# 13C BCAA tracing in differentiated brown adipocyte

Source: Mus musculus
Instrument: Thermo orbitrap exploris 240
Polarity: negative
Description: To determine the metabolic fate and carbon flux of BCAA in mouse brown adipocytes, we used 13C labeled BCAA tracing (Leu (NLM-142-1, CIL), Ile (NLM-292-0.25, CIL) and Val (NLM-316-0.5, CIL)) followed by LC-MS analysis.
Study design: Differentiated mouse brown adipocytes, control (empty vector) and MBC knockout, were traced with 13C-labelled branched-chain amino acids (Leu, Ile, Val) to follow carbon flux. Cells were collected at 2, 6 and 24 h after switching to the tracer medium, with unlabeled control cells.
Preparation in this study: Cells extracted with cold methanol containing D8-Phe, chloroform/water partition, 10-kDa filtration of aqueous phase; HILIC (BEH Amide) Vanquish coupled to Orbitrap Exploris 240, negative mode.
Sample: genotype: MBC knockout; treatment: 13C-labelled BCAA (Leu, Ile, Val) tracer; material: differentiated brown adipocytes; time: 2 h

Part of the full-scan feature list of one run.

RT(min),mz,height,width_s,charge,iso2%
5.15,544.1739,1.2e5,3,-,-
5.15,298.0298,1.1e5,4,-,-
5.15,323.0811,1.1e5,3,-,-
5.15,316.0717,9.9e4,6,-,-
5.15,700.2892,9.7e4,5,-,-
5.15,306.1309,9.5e4,5,-,-
5.15,458.0954,8.8e4,8,-,-
5.15,379.0668,8.5e4,8,-,-
5.15,517.1548,7.7e4,3,-,-
5.15,382.0415,6.5e4,4,-,-
5.17,428.1773,3.1e5,7,1,-
5.17,385.0837,6.3e4,9,-,-
5.18,209.0668,8.9e4,8,-,-
5.19,245.0434,4.8e5,5,-,-
5.19,75.0088,3.5e5,55,-,-
5.19,119.9470,1.8e5,13,-,-
5.19,247.0404,1.7e5,3,-,-
5.21,276.0621,3.9e5,8,-,-
5.21,278.0593,1.4e5,8,-,-
5.21,352.0477,8.4e4,4,-,-
5.21,88.0040,8.1e4,7,-,-
5.22,155.0018,8.0e5,5,1,5
5.22,385.0725,2.5e5,4,-,-
5.22,316.0806,1.9e5,9,-,-
5.22,282.0966,1.8e5,5,-,-
5.22,392.0681,1.0e5,2,-,-
5.22,398.0831,8.8e4,8,-,-
5.22,538.1568,7.5e4,2,-,-
5.22,292.0361,7.1e4,7,-,-
5.23,445.1998,7.8e5,4,1,-
5.23,119.0350,5.7e5,22,-,-
5.23,219.1009,3.2e5,4,-,-
5.23,203.0857,3.1e5,5,-,-
5.23,203.0867,2.7e5,5,-,-
5.23,244.0997,2.6e5,4,-,-
5.23,146.0822,2.4e5,4,-,-
5.23,182.0319,2.4e5,4,-,-
5.23,321.0810,2.2e5,4,-,-
5.23,235.1817,2.1e5,64,-,-
5.23,364.1236,1.7e5,4,-,-
5.23,444.2036,1.6e5,3,-,-
5.23,372.1773,1.2e5,4,-,-
5.23,480.1659,1.2e5,3,-,-
5.23,379.1722,1.1e5,3,-,-
5.23,85.9996,9.9e4,43,-,-
5.23,201.0706,9.5e4,5,-,-
5.23,358.0647,8.7e4,9,-,-
5.23,201.0070,8.5e4,3,-,-
5.23,324.0744,6.7e4,4,-,-
5.23,270.0524,6.7e4,5,-,-
5.25,294.0969,8.2e5,4,-,-
5.25,160.0615,6.5e5,4,1,-
5.25,299.2285,5.4e5,3,-,-
5.25,295.2043,3.4e5,3,-,-
5.25,162.9824,2.9e5,47,-,-
5.25,371.1899,2.8e5,3,-,-
5.25,232.0955,2.4e5,4,-,-
5.25,293.1762,2.1e5,6,-,-
5.25,179.0381,2.0e5,22,-,-
5.25,234.0845,1.8e5,5,-,-
5.25,228.0839,1.7e5,3,-,-
5.25,176.1000,1.4e5,4,-,-
5.25,134.1009,1.3e5,3,-,-
5.25,355.2123,1.3e5,3,-,-
5.25,132.8680,1.2e5,6,-,-
5.25,274.1426,1.1e5,3,-,-
5.25,134.0919,1.1e5,4,-,-
5.25,126.0562,1.0e5,6,-,-
5.25,134.8649,9.9e4,4,-,-
5.25,116.0354,9.5e4,7,-,-
5.25,194.0663,8.7e4,3,-,-
5.25,105.9895,6.9e4,69,-,-
5.26,155.0018,7.7e5,9,1,6
5.26,278.1193,3.3e5,5,-,-
5.26,216.0878,3.1e5,4,-,-
5.26,376.0996,2.0e5,8,-,-
5.26,221.0852,1.6e5,6,-,-
5.26,96.9698,1.4e5,14,-,-
5.26,242.0784,1.3e5,12,-,-
5.26,318.1045,1.1e5,3,-,-
5.26,300.1139,1.1e5,4,-,-
5.26,453.1938,9.2e4,4,-,-
5.26,256.0596,8.0e4,8,-,-
5.26,153.0671,7.9e4,6,-,-
5.26,291.0854,7.4e4,3,-,-
5.28,360.1219,9.3e4,8,-,-
5.30,283.0785,2.3e5,6,1,-
5.30,92.0345,1.1e5,4,-,-
5.30,176.0929,6.4e4,4,-,-
5.33,307.1125,3.1e5,4,1,-
5.33,351.1016,2.1e5,4,1,-
5.33,124.9841,2.0e5,5,-,-
5.33,354.0737,1.9e5,5,-,-
5.33,238.0835,1.3e5,7,-,-
5.33,357.0483,1.2e5,5,-,-
5.33,259.0937,9.1e4,13,-,-
5.33,97.0659,6.8e4,7,-,-
5.33,430.0602,6.6e4,4,-,-
5.35,335.0670,3.6e5,7,1,6
5.35,185.0126,2.1e5,5,-,-
